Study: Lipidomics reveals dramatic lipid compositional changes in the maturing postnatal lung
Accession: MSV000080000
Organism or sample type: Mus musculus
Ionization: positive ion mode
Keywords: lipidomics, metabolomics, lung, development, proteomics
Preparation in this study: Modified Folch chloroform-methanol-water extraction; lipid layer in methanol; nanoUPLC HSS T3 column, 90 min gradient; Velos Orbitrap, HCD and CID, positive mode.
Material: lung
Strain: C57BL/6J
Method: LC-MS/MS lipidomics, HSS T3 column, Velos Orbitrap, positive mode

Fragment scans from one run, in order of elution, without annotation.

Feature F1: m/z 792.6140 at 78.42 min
m/z (Th) | Rel. Int.
:--- | :---
651.5292 | 1000
495.4682 | 133
519.5087 | 106
575.5209 | 90
734.5922 | 73
184.0552 | 62
774.5569 | 50
775.6764 | 50
652.6180 | 41
547.5697 | 39
668.5760 | 33

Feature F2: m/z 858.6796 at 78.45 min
m/z (Th) | Rel. Int.
:--- | :---
184.0379 | 1000
840.6584 | 390
799.6108 | 186
717.7271 | 130
800.5470 | 105
841.6913 | 78
196.2471 | 70
798.6978 | 59
575.5015 | 57
782.5277 | 56
601.3469 | 56
795.3187 | 51
602.5101 | 50
822.7136 | 40
625.4827 | 39
770.7760 | 37
504.3310 | 32
551.5821 | 31
673.6400 | 30
591.3569 | 29
671.5760 | 28
736.2362 | 28

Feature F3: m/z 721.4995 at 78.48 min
m/z (Th) | Rel. Int.
:--- | :---
183.9779 | 1000
703.5734 | 492
663.4850 | 190
537.5183 | 189
704.5776 | 178
185.1021 | 156
661.4897 | 145
591.6641 | 108
645.4424 | 103
479.4466 | 102
597.5598 | 100
595.4610 | 94
336.2977 | 84
660.7853 | 65
702.5928 | 60
551.5233 | 59
580.5327 | 58
337.3732 | 56
535.4381 | 55
647.2715 | 55
475.2021 | 48
495.2037 | 46

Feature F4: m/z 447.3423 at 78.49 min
m/z (Th) | Rel. Int.
:--- | :---
290.1287 | 1000
141.1072 | 873
289.1572 | 783
142.1043 | 393
308.1658 | 379
85.0906 | 258
307.2827 | 214
99.1092 | 206
430.3944 | 183
149.0348 | 83
431.4543 | 82
432.2190 | 70
390.3498 | 44
388.2912 | 28
385.3064 | 23
309.1514 | 21

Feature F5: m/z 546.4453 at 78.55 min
m/z (Th) | Rel. Int.
:--- | :---
447.3672 | 1000
529.4059 | 686
528.4406 | 544
488.3580 | 309
487.3842 | 101
530.2162 | 99
470.4197 | 76
486.3618 | 75
511.1893 | 73
403.3481 | 69
459.3406 | 64
156.1158 | 62
489.3034 | 60
469.4561 | 55
378.3243 | 52
516.2155 | 51
434.2933 | 47
402.2484 | 44
195.0717 | 43
353.1535 | 42
490.5319 | 39
313.2984 | 38

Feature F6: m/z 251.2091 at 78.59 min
m/z (Th) | Rel. Int.
:--- | :---
154.0586 | 1000
233.2365 | 477
194.0685 | 382
234.1551 | 370
191.1577 | 359
193.1656 | 330
179.1249 | 233
139.0487 | 185
192.1556 | 183
209.1736 | 163
180.1264 | 153
153.1976 | 126
124.1447 | 114
123.0842 | 106
138.1428 | 94
195.0341 | 75
208.1615 | 71
205.0330 | 69
223.1149 | 62
113.1418 | 59
152.1185 | 58
137.1711 | 58

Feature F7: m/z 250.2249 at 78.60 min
m/z (Th) | Rel. Int.
:--- | :---
138.0475 | 1000
193.1028 | 605
178.1237 | 479
179.0975 | 349
153.0803 | 310
190.0821 | 278
140.0798 | 144
233.1145 | 111
232.1404 | 105
192.1874 | 83
191.1563 | 51
208.1000 | 37
179.8898 | 34
151.0427 | 33
177.1610 | 21
152.0809 | 21
112.1214 | 20

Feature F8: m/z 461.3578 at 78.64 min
m/z (Th) | Rel. Int.
:--- | :---
149.0222 | 1000
389.2499 | 177
100.1112 | 102
461.3553 | 81
177.0912 | 60
172.9483 | 57
290.0499 | 56
233.9593 | 54
331.7246 | 53
339.9260 | 52
417.9365 | 51
445.4178 | 49
129.1059 | 49
112.0915 | 47
113.1300 | 46

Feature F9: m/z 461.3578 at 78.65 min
m/z (Th) | Rel. Int.
:--- | :---
289.1132 | 1000
303.0768 | 899
141.0408 | 677
307.1826 | 590
155.0705 | 566
443.2773 | 469
85.0850 | 288
321.1916 | 221
148.9376 | 134
401.2962 | 130
444.2365 | 129
403.2497 | 115
405.2491 | 95
385.3219 | 69
445.4015 | 54
123.0865 | 50
419.2352 | 49
113.1060 | 46
387.1830 | 42
288.0888 | 41
313.2317 | 36
166.9665 | 36

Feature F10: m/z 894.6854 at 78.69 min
m/z (Th) | Rel. Int.
:--- | :---
184.0245 | 1000
835.6042 | 552
877.7850 | 550
549.5491 | 507
876.8057 | 341
836.5731 | 192
599.5164 | 159
575.4580 | 150
621.6847 | 136
597.5826 | 135
834.6328 | 121
711.0574 | 115
809.7302 | 113
623.4639 | 92
608.4924 | 74
711.7773 | 70
649.6864 | 68
810.6664 | 68
573.6689 | 65
593.7123 | 63
837.4877 | 57
838.4780 | 57

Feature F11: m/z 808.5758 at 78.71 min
m/z (Th) | Rel. Int.
:--- | :---
750.5613 | 1000
749.5116 | 509
184.0793 | 496
790.5718 | 90
625.6149 | 78
751.4227 | 63
791.6361 | 49
684.6947 | 49
667.5737 | 42
392.3198 | 41
537.5839 | 30
683.7297 | 26
732.5458 | 21

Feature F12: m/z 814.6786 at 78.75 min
m/z (Th) | Rel. Int.
:--- | :---
184.0076 | 1000
796.7175 | 247
184.9755 | 119
673.6344 | 110
771.5977 | 37
756.5836 | 23
